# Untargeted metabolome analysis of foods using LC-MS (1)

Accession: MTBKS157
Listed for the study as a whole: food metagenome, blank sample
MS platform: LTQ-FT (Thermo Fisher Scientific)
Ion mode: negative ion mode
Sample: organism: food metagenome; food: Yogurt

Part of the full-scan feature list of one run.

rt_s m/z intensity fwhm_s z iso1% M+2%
2393 626.352 7.0e3 14 1 32 -
2393 613.811 6.3e3 24 - - -
2395 1253.526 1.8e4 11 1 63 23
2395 751.328 1.5e4 11 2 64 -
2398 1054.546 1.5e4 12 1 50 15
2398 816.346 8.0e3 14 1 41 -
2398 120.669 7.0e3 9 - - -
2400 995.975 3.5e4 13 2 125 -
2400 1207.683 3.5e4 13 1 71 21
2400 573.326 2.2e4 13 1 23 -
2400 639.313 1.9e4 15 1 20 31
2400 666.332 1.6e4 15 1 25 -
2400 627.294 1.0e4 10 - - -
2400 342.240 7.6e3 12 - - -
2400 751.485 6.7e3 13 1 39 -
2400 613.827 6.0e3 13 - - -
2403 613.841 9.2e3 10 - - -
2403 552.456 5.9e3 15 - - -
2403 703.262 5.9e3 13 1 24 -
2405 242.013 1.8e4 15 - - -
2405 927.517 1.5e4 13 1 36 10
2411 961.999 3.1e4 12 2 118 -
2411 1038.549 1.5e4 15 1 59 -
2411 985.003 1.2e4 12 2 106 -
2413 946.438 1.8e4 12 2 103 -
2413 1277.610 8.7e3 44 2 145 -
2415 175.092 1.1e4 11 - - -
2417 897.421 2.6e4 10 1 38 12
2417 899.398 2.2e4 13 1 36 -
2417 928.350 1.9e4 10 - - -
2417 716.295 1.5e4 13 1 33 -
2417 613.820 9.1e3 20 - - -
2419 913.397 2.3e4 10 1 35 -
2419 175.293 7.5e3 13 - - -
2419 552.428 7.4e3 23 - - -
2421 875.407 3.9e4 17 1 58 25
2421 875.393 2.0e4 17 1 52 22
2421 964.835 1.7e4 25 - - -
2421 690.522 1.6e4 15 - - -
2421 613.802 1.4e4 13 - - -
2421 959.689 1.3e4 25 - - -
2421 1120.627 1.1e4 22 - - -
2421 1124.127 1.1e4 25 - - -
2421 1247.534 1.0e4 13 1 64 -
2421 1127.649 9.0e3 20 - - -
2421 1122.375 8.6e3 20 - - -
2421 394.589 6.2e3 13 - - -
2421 394.594 6.0e3 61 - - -
2423 592.300 1.4e4 15 1 30 -
2423 149.278 1.1e4 8 - - -
2423 1040.488 8.1e3 13 1 61 -
2423 1125.886 7.0e3 20 - - -
2423 424.939 6.7e3 22 - - -
2423 920.684 5.8e3 25 - - -
2425 1018.419 3.1e4 13 1 42 15
2425 1238.564 1.1e4 13 1 73 -
2425 844.354 9.5e3 21 - - -
2425 400.175 9.1e3 14 - - -
2425 424.943 6.5e3 18 - - -
2428 149.278 2.8e4 10 - - -
2428 784.331 2.2e4 16 1 37 -
2428 613.791 1.6e4 18 - - -
2428 800.295 1.6e4 16 1 50 -
2428 846.301 1.3e4 16 1 43 -
2428 789.155 1.2e4 18 - - -
2428 1101.555 1.2e4 12 1 49 -
2428 816.339 1.0e4 16 1 38 -
2428 809.371 1.0e4 16 - - -
2428 424.932 9.6e3 12 - - -
2428 149.479 9.5e3 12 - - -
2428 394.584 9.1e3 16 - - -
2428 1493.759 9.0e3 14 1 116 -
2428 520.717 8.5e3 25 - - -
2428 846.077 8.0e3 25 - - -
2428 845.293 7.0e3 16 - - -
2428 741.246 6.8e3 12 - - -
2428 460.342 6.7e3 17 - - -
2428 502.195 6.2e3 14 - - -
2428 615.795 6.1e3 25 - - -
2428 520.340 5.8e3 25 - - -
2430 768.357 2.4e4 14 - - -
2430 747.397 1.6e4 12 1 27 -
2430 747.336 1.6e4 12 1 20 -
2430 613.322 1.1e4 12 - - -
2430 746.293 9.1e3 10 1 25 -
2430 373.442 8.1e3 10 - - -
2430 751.569 6.8e3 12 1 26 -
2433 830.328 7.1e3 19 1 33 -
2435 660.385 3.6e4 12 1 31 -
2435 1230.655 2.7e4 15 1 69 25
2435 807.880 1.6e4 19 2 94 -
2435 613.811 8.0e3 15 - - -
2435 1107.529 7.9e3 10 2 98 -
2435 789.178 6.0e3 12 - - -
2438 764.382 3.9e4 12 2 71 -
2438 695.363 1.0e4 17 - - -
2438 387.225 6.4e3 14 - - -
2442 392.219 2.5e4 11 1 20 -
2442 1149.042 2.5e4 28 2 117 -
2442 899.976 9.5e3 11 2 108 -
